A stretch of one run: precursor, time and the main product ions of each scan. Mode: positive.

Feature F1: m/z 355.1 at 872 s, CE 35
| m/z | rel. int. |
|---|---|
| 266.9 | 100 |
| 336.8 | 33 |
| 284.8 | 11 |
| 339.0 | 6 |
| 337.9 | 6 |
| 354.9 | 4 |
| 159.0 | 3 |
| 260.9 | 3 |
| 319.2 | 2 |
| 280.5 | 2 |

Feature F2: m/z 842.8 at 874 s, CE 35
| m/z | rel. int. |
|---|---|
| 824.7 | 100 |
| 728.8 | 61 |
| 727.7 | 57 |
| 706.8 | 45 |
| 706.0 | 40 |
| 748.7 | 38 |
| 823.9 | 37 |
| 560.8 | 26 |
| 823.2 | 17 |
| 825.7 | 13 |

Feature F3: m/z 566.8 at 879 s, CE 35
| m/z | rel. int. |
|---|---|
| 430.9 | 100 |
| 548.8 | 68 |
| 472.9 | 49 |
| 452.8 | 25 |
| 548.0 | 21 |
| 472.1 | 7 |
| 451.9 | 6 |
| 567.0 | 6 |
| 530.8 | 6 |
| 549.7 | 4 |

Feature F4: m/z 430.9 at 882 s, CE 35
| m/z | rel. int. |
|---|---|
| 158.9 | 100 |
| 336.9 | 92 |
| 412.9 | 38 |
| 294.9 | 30 |
| 412.2 | 16 |
| 342.0 | 13 |
| 343.0 | 6 |
| 430.9 | 5 |
| 341.0 | 4 |
| 316.9 | 3 |

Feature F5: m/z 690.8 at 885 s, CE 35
| m/z | rel. int. |
|---|---|
| 596.9 | 100 |
| 672.7 | 87 |
| 576.8 | 47 |
| 554.7 | 40 |
| 671.8 | 33 |
| 596.3 | 32 |
| 614.8 | 22 |
| 673.8 | 17 |
| 690.5 | 13 |
| 654.8 | 13 |

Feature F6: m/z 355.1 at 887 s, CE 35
| m/z | rel. int. |
|---|---|
| 266.9 | 100 |
| 336.9 | 33 |
| 285.0 | 18 |
| 337.9 | 5 |
| 354.7 | 5 |
| 339.2 | 3 |
| 260.9 | 3 |
| 319.9 | 1 |
| 308.9 | 1 |
| 327.0 | 1 |

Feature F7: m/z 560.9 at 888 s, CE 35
| m/z | rel. int. |
|---|---|
| 542.8 | 100 |
| 466.8 | 84 |
| 542.0 | 40 |
| 424.9 | 36 |
| 447.0 | 25 |
| 560.8 | 25 |
| 424.0 | 14 |
| 543.8 | 12 |
| 514.6 | 12 |
| 466.1 | 11 |

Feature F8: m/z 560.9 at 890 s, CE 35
| m/z | rel. int. |
|---|---|
| 542.8 | 100 |
| 466.8 | 65 |
| 542.2 | 32 |
| 425.0 | 21 |
| 543.8 | 21 |
| 560.8 | 17 |
| 446.9 | 16 |
| 525.0 | 13 |
| 158.9 | 11 |
| 540.8 | 9 |

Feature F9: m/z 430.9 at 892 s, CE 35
| m/z | rel. int. |
|---|---|
| 158.9 | 100 |
| 336.8 | 93 |
| 412.9 | 35 |
| 294.7 | 19 |
| 412.3 | 12 |
| 342.1 | 11 |
| 317.0 | 7 |
| 430.9 | 6 |
| 343.1 | 6 |
| 386.9 | 4 |

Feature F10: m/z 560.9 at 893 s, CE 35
| m/z | rel. int. |
|---|---|
| 542.8 | 100 |
| 466.8 | 45 |
| 542.1 | 19 |
| 425.0 | 17 |
| 560.9 | 13 |
| 466.2 | 12 |
| 543.8 | 11 |
| 447.0 | 10 |
| 540.8 | 8 |
| 446.0 | 7 |

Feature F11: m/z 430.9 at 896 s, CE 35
| m/z | rel. int. |
|---|---|
| 336.9 | 100 |
| 158.9 | 87 |
| 412.9 | 43 |
| 294.8 | 26 |
| 342.1 | 13 |
| 341.3 | 11 |
| 430.7 | 8 |
| 412.0 | 7 |
| 343.0 | 7 |
| 316.9 | 6 |

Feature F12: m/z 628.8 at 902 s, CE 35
| m/z | rel. int. |
|---|---|
| 609.8 | 100 |
| 610.8 | 73 |
| 534.9 | 66 |
| 628.6 | 24 |
| 491.8 | 23 |
| 493.0 | 21 |
| 513.8 | 21 |
| 514.9 | 20 |
| 424.9 | 18 |
| 533.9 | 17 |

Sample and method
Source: Homo sapiens
Instrument: Thermo LTQ XL
Treatment: exercise on treadmill
Material: sweat
Fraction: gel slice 4
Method: gel loaded with 175ug_Peptide
Sample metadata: chromatography: Reversed phase; Easy-Spray PepMap 50µm x 150µm, 100Å, 2µm
Project: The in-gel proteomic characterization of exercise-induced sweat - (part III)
